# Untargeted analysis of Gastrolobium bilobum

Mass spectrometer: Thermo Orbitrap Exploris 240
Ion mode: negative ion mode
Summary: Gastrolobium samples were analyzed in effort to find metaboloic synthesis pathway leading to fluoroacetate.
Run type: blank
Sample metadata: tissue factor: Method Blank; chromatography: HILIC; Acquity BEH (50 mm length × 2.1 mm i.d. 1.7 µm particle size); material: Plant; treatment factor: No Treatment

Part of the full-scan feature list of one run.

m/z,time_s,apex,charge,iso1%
197.852,61,2.8e4,-,-
472.833,61,2.6e4,-,-
213.015,61,4.4e4,-,-
106.028,61,3.4e4,-,-
249.922,61,3.1e4,-,-
326.903,61,9.5e4,-,-
126.881,61,3.4e4,-,-
145.950,61,3.0e4,-,-
80.002,62,4.5e4,-,-
417.855,62,3.3e4,-,-
161.046,62,2.9e4,-,-
211.786,62,3.5e4,-,-
321.904,62,3.3e4,-,-
225.897,62,3.2e4,-,-
339.200,62,5.3e4,-,-
155.866,62,2.8e4,-,-
129.019,62,5.9e4,-,-
270.946,62,4.2e4,-,-
208.986,62,3.4e4,-,-
144.920,62,3.3e4,-,-
96.020,62,2.7e4,-,-
173.009,62,1.2e5,-,-
355.010,62,7.7e4,-,-
265.851,62,3.8e4,-,-
191.020,62,3.7e4,-,-
275.880,62,3.5e4,-,-
142.999,62,2.7e4,-,-
210.983,62,2.7e4,-,-
180.813,63,5.0e4,-,-
307.083,63,3.3e4,-,-
272.944,63,2.9e4,-,-
263.889,63,2.7e4,-,-
356.172,63,2.7e4,-,-
233.808,63,5.3e4,-,-
206.789,63,4.7e4,-,-
85.030,63,2.6e4,-,-
325.184,63,1.9e5,1,24
219.015,63,5.5e4,-,-
165.895,63,3.7e4,-,-
331.933,63,3.4e4,-,-
